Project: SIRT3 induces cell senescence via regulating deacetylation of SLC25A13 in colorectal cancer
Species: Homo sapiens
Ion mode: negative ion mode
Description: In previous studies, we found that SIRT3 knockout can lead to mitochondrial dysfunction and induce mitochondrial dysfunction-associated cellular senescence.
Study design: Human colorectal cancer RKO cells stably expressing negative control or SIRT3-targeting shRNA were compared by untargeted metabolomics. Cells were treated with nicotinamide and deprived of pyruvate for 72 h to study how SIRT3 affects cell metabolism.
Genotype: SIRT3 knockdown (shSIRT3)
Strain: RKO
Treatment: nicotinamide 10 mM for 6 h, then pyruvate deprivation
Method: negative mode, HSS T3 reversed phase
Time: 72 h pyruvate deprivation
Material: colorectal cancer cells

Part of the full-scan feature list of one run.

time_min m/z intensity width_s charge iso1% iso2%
3.70 635.063 1.9e5 21 - - -
3.70 378.960 1.8e5 6 - - -
3.71 178.049 2.1e5 74 - - -
3.75 96.836 5.0e5 5 - - -
3.75 347.108 2.7e5 12 - - -
3.75 224.826 2.3e5 20 - - -
3.75 154.049 2.0e5 19 - - -
3.76 127.013 1.6e6 6 - - -
3.76 371.920 3.0e5 30 - - -
3.76 102.947 1.7e5 21 - - -
3.78 122.023 1.4e6 108 1 9 -
3.78 129.017 9.5e5 66 - - -
3.78 103.038 7.7e5 15 - - -
3.78 147.064 7.1e5 26 - - -
3.78 129.054 6.3e5 158 - - -
3.78 379.951 4.1e5 45 - - -
3.78 125.023 2.1e5 10 - - -
3.78 669.057 2.0e5 4 - - -
3.78 122.031 1.8e5 7 - - -
3.80 742.065 6.2e5 50 1 31 -
3.80 330.059 5.9e5 31 - - -
3.80 404.973 5.6e5 43 - - -
3.80 338.065 3.7e5 17 - - -
3.80 243.186 2.5e5 7 - - -
3.80 129.974 2.5e5 43 - - -
3.80 322.070 2.4e5 7 - - -
3.81 665.061 7.2e5 16 1 25 -
3.81 634.126 1.8e5 14 - - -
3.83 664.054 5.1e5 17 - - -
3.83 554.121 2.6e5 12 - - -
3.83 136.038 2.6e5 54 - - -
3.85 121.028 1.7e6 64 - - -
3.85 149.023 2.1e5 8 - - -
3.85 279.053 1.9e5 8 - - -
3.86 633.124 6.8e5 19 - - -
3.86 368.929 2.7e5 40 - - -
3.86 83.023 2.1e5 4 - - -
3.88 407.896 1.1e6 39 - - -
3.88 78.957 8.9e5 17 - - -
3.88 148.061 4.8e5 9 - - -
3.88 455.970 3.3e5 43 - - -
3.88 667.061 3.3e5 17 - - -
3.88 391.134 2.9e5 17 - - -
3.88 451.022 2.6e5 7 - - -
3.88 360.997 2.1e5 7 - - -
3.88 358.057 1.8e5 17 - - -
3.88 439.954 1.7e5 9 - - -
3.89 101.022 2.1e6 11 - - -
3.89 327.022 1.6e6 31 - - -
3.89 425.068 5.3e5 15 - - -
3.89 340.990 3.9e5 21 - - -
3.89 573.056 3.5e5 8 2 40 -
3.89 359.988 2.5e5 12 - - -
3.89 362.101 2.4e5 8 - - -
3.89 289.223 2.3e5 6 - - -
3.89 84.949 2.2e5 22 - - -
3.89 337.043 1.7e5 15 - - -
3.91 377.119 7.9e5 18 - - -
3.91 136.861 5.5e5 40 - - -
3.91 243.180 2.7e5 17 - - -
3.91 400.978 2.6e5 16 - - -
3.91 191.853 1.9e5 9 - - -
3.93 394.944 3.3e5 46 - - -
3.93 375.957 3.2e5 17 - - -
3.93 243.081 3.0e5 20 - - -
3.93 381.994 1.8e5 20 - - -
3.94 132.866 1.9e6 8 - - -
3.94 329.019 4.7e5 13 - - -
3.94 547.603 4.1e5 14 - - -
3.94 229.915 3.7e5 19 - - -
3.94 242.942 3.6e5 16 - - -
3.94 359.976 3.2e5 13 - - -
3.94 289.093 2.1e5 10 - - -
3.96 259.056 2.0e6 22 1 10 -
3.96 369.922 1.5e6 41 - - -
3.96 243.074 1.3e6 28 - - -
3.96 418.091 6.7e5 21 - - -
3.96 384.991 6.6e5 28 - - -
3.96 334.956 4.5e5 33 - - -
3.96 312.052 4.1e5 21 - - -
3.96 365.929 4.0e5 37 - - -
3.96 287.051 4.0e5 23 - - -
3.96 293.061 3.9e5 23 - - -
3.96 241.045 3.4e5 14 - - -
3.96 363.931 3.3e5 31 - - -
3.96 288.909 3.1e5 14 - - -
3.96 423.089 3.0e5 8 - - -
3.96 349.051 2.8e5 17 - - -
3.96 345.990 2.7e5 11 - - -
3.96 182.044 2.6e5 15 - - -
3.96 590.123 2.2e5 15 - - -
3.96 303.046 2.1e5 11 - - -
3.96 451.976 2.1e5 12 - - -
3.96 335.062 2.0e5 16 - - -
3.98 541.044 1.2e6 16 1 28 -
3.98 367.061 6.2e5 18 - - -
3.98 331.077 5.5e5 20 - - -
3.98 342.041 4.6e5 28 - - -
3.98 538.046 4.5e5 12 - - -
3.98 406.902 4.1e5 39 - - -
